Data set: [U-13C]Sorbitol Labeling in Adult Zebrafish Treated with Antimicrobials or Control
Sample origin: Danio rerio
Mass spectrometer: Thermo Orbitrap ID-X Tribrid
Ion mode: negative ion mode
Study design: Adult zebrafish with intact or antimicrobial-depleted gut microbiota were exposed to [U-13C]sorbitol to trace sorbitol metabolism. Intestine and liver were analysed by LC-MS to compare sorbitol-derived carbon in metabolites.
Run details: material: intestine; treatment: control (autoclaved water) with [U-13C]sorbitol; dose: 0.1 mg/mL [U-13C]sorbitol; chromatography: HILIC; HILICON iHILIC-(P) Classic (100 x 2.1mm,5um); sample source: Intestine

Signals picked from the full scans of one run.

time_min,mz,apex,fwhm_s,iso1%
11.74,241.011,1.4e4,7,7
11.74,283.264,9.0e3,43,28
11.74,143.035,6.4e3,48,-
11.75,255.233,2.7e4,44,14
11.75,606.098,7.8e3,5,-
11.75,124.041,4.6e3,5,-
11.77,203.103,1.6e4,8,8
11.80,89.024,1.3e5,8,-
11.80,130.087,2.2e4,2,-
11.80,157.123,1.2e4,51,12
11.81,217.003,3.7e4,45,-
11.81,270.101,5.5e3,36,14
11.82,155.002,1.3e5,9,-
11.82,78.959,1.0e5,7,-
11.82,101.024,8.8e4,9,-
11.82,202.079,8.6e3,40,-
11.82,141.014,7.8e3,5,-
11.83,146.024,5.2e3,27,-
11.84,115.040,5.6e3,17,-
11.84,145.017,4.1e3,7,-
11.84,129.056,3.9e3,6,-
11.85,123.902,1.1e5,66,-
11.85,85.029,3.5e3,14,-
11.86,89.024,1.3e5,4,-
11.86,94.981,5.1e4,16,-
11.86,130.087,2.6e4,19,-
11.86,129.056,5.8e3,31,-
11.88,248.973,7.0e3,56,-
11.88,190.035,6.5e3,6,-
11.89,265.042,1.3e4,8,-
11.90,448.004,8.6e3,8,14
11.90,172.025,4.6e3,8,-
11.90,156.001,3.6e3,42,-
11.93,162.982,3.1e4,50,-
11.94,125.900,4.5e4,13,-
11.94,114.936,3.2e4,20,-
11.94,127.897,8.3e3,48,-
11.94,128.035,7.8e3,28,-
11.96,103.040,2.9e4,22,-
11.96,164.028,3.7e3,9,-
11.97,68.996,3.7e4,13,-
11.97,120.038,2.2e4,5,-
11.97,112.052,1.4e4,49,-
11.97,243.011,5.3e3,2,-
11.98,89.025,1.3e5,3,1
11.98,119.038,3.5e3,10,-
11.99,288.132,4.2e4,8,8
11.99,270.120,4.6e3,8,-
11.99,116.928,3.4e3,25,-
12.00,146.966,9.1e4,8,-
12.00,260.125,1.5e4,8,-
12.00,119.037,1.1e4,16,-
12.00,270.103,3.4e3,4,-
12.01,141.020,2.1e4,10,-
12.01,115.004,1.2e4,2,-
12.01,112.987,7.3e3,9,-
12.02,96.970,1.2e5,4,-
12.02,99.006,3.9e4,15,2
12.02,119.037,1.1e4,20,-
12.02,76.970,4.8e3,5,-
12.02,121.031,4.0e3,7,-
12.03,89.025,1.3e5,2,-
12.03,78.959,4.4e4,6,-
12.03,156.946,1.4e4,47,-
12.03,141.013,5.7e3,5,-
12.04,96.970,1.2e5,16,-
12.04,115.004,1.1e5,2,-
12.04,120.038,1.7e4,5,7
12.04,242.114,5.4e3,7,-
12.05,165.019,5.3e3,15,-
12.07,141.020,1.7e4,25,-
12.13,71.014,2.1e4,8,-
12.14,289.034,8.9e4,8,4
12.14,125.900,2.8e4,3,-
12.15,217.994,4.2e3,6,-
12.15,120.039,4.1e3,7,-
12.16,217.992,5.3e3,11,-
12.16,72.993,3.7e3,8,-
12.17,133.017,8.1e4,10,5
12.17,133.018,5.1e4,8,8
12.17,290.036,4.6e3,9,33
12.20,89.025,1.3e5,4,-
12.22,128.036,4.6e3,4,-
12.22,118.993,3.7e3,11,-
12.23,260.125,1.4e4,8,13
12.23,242.114,4.5e3,7,-
12.24,141.013,6.9e3,4,-
12.24,156.992,5.5e3,5,-
12.25,125.900,3.7e4,7,-
12.26,89.025,1.3e5,4,-
12.27,243.011,3.9e3,4,-
12.28,362.051,1.2e5,8,6
12.30,156.946,1.5e4,10,-
12.30,133.017,1.2e4,4,-
12.31,141.021,1.4e4,9,-
12.31,384.033,5.8e3,8,-
12.33,125.900,4.2e4,4,-
12.34,120.038,1.6e4,4,-
12.34,106.041,3.5e3,8,-
12.35,101.025,8.4e3,10,-
